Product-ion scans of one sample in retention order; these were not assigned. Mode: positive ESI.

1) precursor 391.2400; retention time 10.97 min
mz,height (%)
223.246,4
306.359,100
307.348,74
308.379,10

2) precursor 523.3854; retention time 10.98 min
mz,height (%)
132.085,100
132.852,3
237.232,3
265.297,3
392.361,18
393.285,10
394.405,7
410.472,6
421.382,4
432.719,3
439.502,3
447.511,3
449.367,8
460.459,4
463.330,7
465.393,20
477.089,8
487.303,8
491.362,5
504.658,6
505.336,50
506.324,13

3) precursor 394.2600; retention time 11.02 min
mz,height (%)
140.107,2
207.112,4
209.120,2
239.199,3
281.196,17
282.200,7
308.197,17
309.200,57
310.203,100
374.242,3
375.248,4
376.250,66
394.260,34

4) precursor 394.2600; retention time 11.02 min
mz,height (%)
308.355,3
309.320,10
310.372,3
374.426,2
375.401,100
376.362,29

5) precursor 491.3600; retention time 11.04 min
mz,height (%)
100.112,46
308.197,21
374.244,20
392.254,100
491.355,2

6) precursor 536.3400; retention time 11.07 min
mz,height (%)
116.107,2
127.123,2
142.122,2
144.138,20
145.135,7
149.045,37
167.056,14
221.084,9
223.064,9
225.043,3
239.095,5
281.051,52
297.082,2
299.062,100
341.018,6
344.977,14
359.029,15
375.241,2
393.258,3
415.037,55
468.161,3
503.106,7

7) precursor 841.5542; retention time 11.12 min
mz,height (%)
448.437,6
450.357,40
451.289,5
542.574,5
585.498,5
586.628,8
614.628,5
629.735,5
634.565,5
656.853,33
673.662,7
693.641,5
718.732,5
740.097,5
754.894,5
760.160,5
781.241,7
806.684,20
809.812,11
823.544,26
824.781,100
841.558,26

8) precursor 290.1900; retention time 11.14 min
mz,height (%)
149.105,4
150.141,2
206.242,3
207.182,17
216.242,3
227.195,4
231.280,3
232.268,3
233.240,6
234.213,100
235.096,4
261.255,3
271.287,88
272.296,95
273.230,15

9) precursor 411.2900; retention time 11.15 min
mz,height (%)
195.204,4
223.142,5
233.198,20
253.279,4
276.324,5
295.362,9
297.270,4
309.380,6
319.352,5
349.423,4
351.311,27
352.294,5
353.336,16
355.253,10
365.401,17
367.407,6
369.251,5
376.393,5
379.309,12
392.423,14
393.391,100
394.398,23

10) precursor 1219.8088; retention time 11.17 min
mz,height (%)
304.304,14
604.724,6
623.467,9
643.542,46
683.330,12
695.577,43
710.184,19
850.766,56
948.095,18
957.308,90
984.362,11
1005.804,23
1045.946,34
1106.831,28
1133.239,100
1133.966,29
1135.753,18
1161.988,65
1175.961,43
1201.817,16
1202.940,19
1205.507,22

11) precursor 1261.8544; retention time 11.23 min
mz,height (%)
496.502,23
700.942,24
707.385,52
765.466,14
785.789,13
818.783,33
941.823,18
948.659,19
963.905,46
979.725,29
1121.855,24
1131.751,32
1141.732,36
1143.921,45
1149.783,23
1150.839,12
1173.305,34
1175.094,60
1176.714,40
1202.913,27
1218.767,100
1245.143,61

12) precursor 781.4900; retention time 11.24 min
mz,height (%)
321.352,22
345.902,29
368.115,16
390.413,79
392.373,19
619.707,14
669.666,16
683.869,20
696.642,18
717.314,48
721.665,16
723.902,16
729.400,19
737.464,26
745.520,15
746.693,20
749.885,20
751.067,47
751.825,21
763.586,70
764.715,37
773.367,100

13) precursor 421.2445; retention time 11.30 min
mz,height (%)
140.144,3
149.059,3
235.119,3
281.244,4
291.194,33
337.024,2
337.187,3
375.252,11
376.260,100
393.087,3

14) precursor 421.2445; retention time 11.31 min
mz,height (%)
319.323,100
320.396,3
337.272,17
375.415,8
376.428,20
403.449,5
404.420,2

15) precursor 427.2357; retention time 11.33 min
mz,height (%)
129.165,11
140.110,27
140.914,5
163.196,6
269.235,85
283.330,5
287.300,24
313.362,7
315.356,27
325.300,6
353.252,9
355.406,5
364.346,8
367.281,17
369.382,10
381.407,12
382.439,13
391.379,8
395.416,15
409.409,100
410.442,69
418.724,8

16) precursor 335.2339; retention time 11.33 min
mz,height (%)
95.086,3
97.065,2
109.101,6
119.086,3
121.101,4
123.080,37
123.117,4
135.117,3
137.096,5
149.060,28
149.133,2
153.128,5
155.107,2
221.151,4
233.151,100
249.146,6
289.216,12
303.229,32
317.210,20
317.246,7

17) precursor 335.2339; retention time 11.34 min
mz,height (%)
123.110,8
233.233,23
249.312,6
275.272,3
277.237,4
289.329,4
293.344,3
299.336,4
303.333,18
316.715,3
317.328,100
318.141,9

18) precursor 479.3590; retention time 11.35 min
mz,height (%)
182.216,3
184.154,4
203.824,3
308.197,69
345.736,4
350.242,10
374.243,34
387.755,4
392.255,100

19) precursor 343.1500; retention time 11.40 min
mz,height (%)
149.114,5
177.170,7
193.206,6
219.194,5
220.228,7
221.205,100
227.191,5
243.186,5
283.319,7
287.209,7
297.283,47
298.336,42
299.263,3
324.380,2
325.348,14

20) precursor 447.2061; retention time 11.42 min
mz,height (%)
165.031,8
241.062,3
297.126,6
335.081,1
353.188,44
391.144,23
447.206,100

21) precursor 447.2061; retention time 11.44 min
mz,height (%)
297.218,3
329.235,2
335.249,2
353.336,61
354.284,3
391.282,100
428.507,2
429.421,9
430.335,3
431.274,13

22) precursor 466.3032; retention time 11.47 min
mz,height (%)
319.308,29
320.327,21
337.284,5
338.319,3
421.425,100
422.361,97
423.160,3

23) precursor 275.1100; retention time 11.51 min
mz,height (%)
107.066,4
135.117,4
149.098,6
153.132,63
153.847,4
169.040,42
189.220,4
191.187,4
201.175,7
203.250,3
205.174,11
215.186,15
217.214,8
219.137,17
229.200,48
231.196,7
233.213,11
239.280,5
247.242,14
256.267,3
257.214,100
258.183,7

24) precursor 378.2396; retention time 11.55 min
mz,height (%)
276.279,3
277.270,2
294.266,3
295.259,4
333.403,100
360.362,10

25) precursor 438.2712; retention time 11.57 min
mz,height (%)
96.081,7
120.088,3
129.049,2
207.109,3
291.193,5
298.201,8
308.197,27
309.200,60
328.991,2
329.019,2
338.232,32
357.085,3
374.241,4
375.248,52
379.339,3
392.253,9
393.258,100

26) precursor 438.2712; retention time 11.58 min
mz,height (%)
338.413,10
392.445,11
393.431,86
421.418,100

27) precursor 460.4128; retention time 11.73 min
mz,height (%)
140.185,100
292.330,4
322.179,12
349.266,56
375.383,4
383.395,5
385.461,10
397.473,11
400.344,5
401.379,4
402.382,14
404.390,34
405.092,4
415.392,25
416.411,3
423.407,4
424.482,7
425.435,7
428.425,3
432.466,3
442.516,42
443.435,32

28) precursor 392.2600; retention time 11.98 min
mz,height (%)
207.113,5
224.139,3
290.184,3
306.182,3
307.185,11
308.197,100
374.244,41

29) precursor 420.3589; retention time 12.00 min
mz,height (%)
88.120,90
111.148,4
127.146,4
165.106,4
317.390,5
318.373,4
333.394,34
335.362,4
346.344,6
357.405,9
360.435,9
361.370,4
362.425,14
363.248,6
364.239,9
374.437,11
375.431,15
388.401,10
390.657,6
402.399,100
403.362,26
405.493,6

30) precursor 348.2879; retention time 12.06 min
mz,height (%)
154.200,4
175.212,4
197.213,4
209.182,9
231.237,4
246.986,3
249.251,4
263.176,4
267.323,5
273.298,4
274.256,3
278.264,4
285.356,7
290.283,10
302.203,10
303.363,36
306.282,6
307.378,3
318.340,9
330.367,100
331.346,48

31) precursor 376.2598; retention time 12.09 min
mz,height (%)
227.184,34
231.108,23
274.337,19
275.343,27
302.368,86
304.297,20
313.292,46
315.305,77
331.310,100

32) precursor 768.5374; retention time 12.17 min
mz,height (%)
102.092,3
123.116,2
166.159,6
184.169,54
285.182,1
302.196,7
367.259,1
385.269,20
411.281,1
467.348,31
568.359,1
628.418,2
668.447,13
768.536,100

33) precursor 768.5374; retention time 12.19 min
mz,height (%)
184.197,29
302.290,3
385.406,23
467.495,100
585.686,4
628.057,3
638.641,3
647.571,3
668.681,31
681.684,6
683.519,3
692.663,2
705.241,3
708.700,4
710.721,3
722.617,3
724.433,5
725.689,3
732.537,3
733.636,4
750.798,24
751.723,18

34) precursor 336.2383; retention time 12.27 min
mz,height (%)
123.155,2
179.165,2
215.186,3
219.215,4
221.276,5
235.269,3
249.246,3
253.310,3
263.280,4
265.263,2
277.284,9
279.248,8
283.351,2
291.299,14
292.250,36
293.290,2
295.324,2
301.356,8
309.336,7
318.362,3
319.321,100
320.247,4

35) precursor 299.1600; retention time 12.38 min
mz,height (%)
111.153,5
113.155,5
124.973,4
134.974,6
149.075,3
170.167,16
172.917,4
181.223,3
198.023,5
199.126,47
203.186,3
226.240,4
252.796,7
267.331,5
271.322,34
281.339,100
283.212,7

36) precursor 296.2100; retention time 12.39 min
mz,height (%)
221.247,4
222.212,16
223.194,26
239.292,5
264.236,3
268.323,6
278.347,43
279.286,100

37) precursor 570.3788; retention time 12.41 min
mz,height (%)
227.280,18
437.319,12
453.489,13
465.431,14
471.527,12
472.683,14
486.444,10
489.540,13
493.457,15
496.533,11
507.448,35
510.395,22
512.609,17
525.489,28
535.570,35
538.464,22
539.521,17
552.415,74
553.551,100
554.371,27
561.452,13
562.467,19

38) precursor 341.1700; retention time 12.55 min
mz,height (%)
219.225,100
220.070,7
285.347,3
323.361,11

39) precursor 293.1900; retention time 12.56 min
mz,height (%)
138.087,3
139.076,4
143.998,3
155.134,3
167.170,4
171.174,4
181.197,5
196.212,3
197.238,3
199.226,2
223.228,10
229.147,4
265.303,5
275.302,100

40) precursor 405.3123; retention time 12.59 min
mz,height (%)
153.182,2
155.140,5
170.208,100
170.957,6
219.175,2
303.351,4
306.351,3
307.311,3
332.407,6
342.292,3
347.374,7
349.300,7
359.439,2
361.361,2
363.428,3
373.437,4
386.439,5
387.452,49
388.445,12

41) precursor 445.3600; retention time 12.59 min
mz,height (%)
102.916,5
138.993,5
149.045,24
149.060,6
152.169,6
167.055,11
189.091,11
202.962,37
220.972,58
264.744,6
310.910,5
335.233,6
341.018,35
342.986,6
343.131,39
344.133,100
359.029,96
399.192,8
400.196,83

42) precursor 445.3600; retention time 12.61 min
mz,height (%)
203.160,3
221.040,4
315.312,7
333.273,24
341.217,7
371.294,2
382.401,2
387.440,3
389.403,6
399.414,15
400.345,77
409.358,3
413.371,3
415.800,2
427.428,18
428.500,11
429.254,100

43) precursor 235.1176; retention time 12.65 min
mz,height (%)
111.145,3
113.083,7
118.128,7
135.125,13
137.180,8
149.147,13
150.050,2
151.186,8
167.200,4
177.195,12
178.215,12
179.226,26
191.225,2
193.199,12
194.115,2
207.261,4
217.181,100
217.994,14

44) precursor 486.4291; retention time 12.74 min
mz,height (%)
140.149,9
153.163,2
266.945,2
335.668,5
375.453,12
386.722,3
387.445,2
402.273,3
409.472,3
411.448,3
424.964,3
426.343,15
427.347,5
428.447,6
430.947,46
441.504,26
451.551,11
454.521,6
468.501,26
469.444,100
474.731,3
477.798,11

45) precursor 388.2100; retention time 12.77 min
mz,height (%)
163.143,37
220.220,4
282.160,4
304.299,5
316.383,2
325.386,25
326.331,2
331.322,5
332.296,15
343.209,100
344.158,6
353.430,4
355.420,19
356.275,2
360.180,2

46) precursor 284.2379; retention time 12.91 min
mz,height (%)
85.118,3
154.122,17
155.194,5
166.183,2
171.220,4
177.215,3
181.222,4
182.205,5
191.221,2
223.269,3
224.262,7
225.283,6
242.277,10
249.288,6
252.233,12
253.307,5
256.324,74
266.286,92
267.257,100
268.250,3

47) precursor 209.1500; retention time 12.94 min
mz,height (%)
139.117,4
149.074,7
152.197,11
166.195,5
167.131,17
167.990,2
177.180,2
191.180,100

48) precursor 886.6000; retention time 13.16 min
mz,height (%)
90.063,14
117.091,5
121.065,19
122.068,6
131.070,11
133.086,100
134.089,23
147.080,16
148.083,7
149.096,6
165.091,17
166.094,6
175.096,7
177.112,21
178.115,7
227.201,7
233.190,42
234.193,30
235.196,7
277.216,49
278.220,38
279.222,14

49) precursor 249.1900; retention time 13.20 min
mz,height (%)
109.101,7
125.096,4
126.100,4
135.080,24
147.081,5
149.060,5
149.096,12
150.063,5
151.075,15
163.112,5
175.112,18
177.091,23
178.094,52
179.098,10
179.107,10
192.110,4
192.138,4
193.122,100
202.130,5
204.147,7
230.162,18
231.177,6

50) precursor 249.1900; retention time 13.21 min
mz,height (%)
125.044,2
127.145,3
135.069,8
147.092,3
149.147,10
151.122,3
175.223,13
176.177,8
177.221,11
179.206,14
191.195,7
192.188,14
193.216,100
194.046,3
203.190,7
230.267,22

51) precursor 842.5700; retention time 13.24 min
mz,height (%)
90.063,15
121.065,21
122.068,8
131.070,10
133.086,100
134.089,26
147.080,16
148.084,7
149.096,8
165.091,17
166.094,7
175.096,6
177.112,21
178.115,6
227.201,7
233.190,38
234.193,29
235.196,9
259.205,5
277.216,45
278.220,41
279.223,15

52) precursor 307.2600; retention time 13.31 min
mz,height (%)
95.133,6
97.086,12
123.155,29
133.167,10
137.135,13
138.138,5
149.169,18
159.204,4
167.147,9
173.208,3
187.225,12
191.213,8
219.087,4
221.246,5
229.278,6
231.273,23
235.273,12
250.302,17
251.238,10
261.291,4
271.322,26
289.335,100

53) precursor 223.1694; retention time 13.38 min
mz,height (%)
89.094,20
99.123,43
121.853,12
141.059,25
147.878,45
149.184,100
150.108,61
154.091,17
163.146,100
163.936,15
178.120,32
179.080,93
191.941,18

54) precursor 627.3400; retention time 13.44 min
mz,height (%)
326.324,33
357.365,22
426.027,42
467.745,18
469.353,24
472.706,27
488.799,17
514.785,21
525.965,23
527.319,85
553.532,23
564.485,17
567.414,31
569.531,31
581.672,16
582.583,31
583.588,25
595.624,35
609.577,100
610.339,69
618.581,51
619.206,20

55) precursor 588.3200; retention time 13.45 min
mz,height (%)
133.065,6
134.068,3
135.080,36
136.084,18
137.087,3
173.096,3
174.099,2
191.107,2
285.148,8
286.152,15
287.155,8
325.180,8
326.183,14
327.186,12
420.224,3
421.228,5
571.296,100

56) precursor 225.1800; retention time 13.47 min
mz,height (%)
107.133,3
112.113,4
127.128,100
128.140,5
136.123,3
137.121,77
141.184,76
149.146,15
152.199,15
155.838,4
163.122,4
166.169,9
169.219,40
170.138,3
179.944,36
189.980,5
208.245,88
209.230,6
210.118,3

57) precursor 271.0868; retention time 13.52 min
mz,height (%)
127.147,4
131.030,3
149.170,8
183.175,3
207.139,3
209.210,3
211.047,11
212.113,9
215.245,15
234.239,17
253.315,100

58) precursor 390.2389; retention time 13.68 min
mz,height (%)
223.204,4
306.353,100
307.286,19
308.072,2
362.407,5

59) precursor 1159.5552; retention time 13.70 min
mz,height (%)
345.240,27
591.516,74
713.619,33
748.097,71
783.704,51
833.792,27
879.864,49
931.897,61
956.931,24
961.948,47
989.493,42
1029.709,64
1056.171,29
1068.787,67
1074.818,94
1077.871,95
1099.866,61
1117.719,34
1123.930,100
1128.121,59
1141.882,33
1152.382,80

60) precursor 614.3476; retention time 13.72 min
mz,height (%)
356.222,6
357.256,18
358.297,12
359.269,10
458.668,8
501.534,100
502.537,42
538.608,4
551.512,5
553.871,6
556.590,6
558.467,4
569.672,11
572.910,4
579.804,6
581.414,9
595.730,30
596.656,29
597.619,23
599.846,12
605.252,31
606.406,5

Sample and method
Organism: Homo sapiens
MS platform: LTQ Orbitrap Velos
Method: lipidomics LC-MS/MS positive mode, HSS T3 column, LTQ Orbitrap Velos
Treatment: mock infection
Material: primary human airway epithelial cells
Time: 24 h
Dataset: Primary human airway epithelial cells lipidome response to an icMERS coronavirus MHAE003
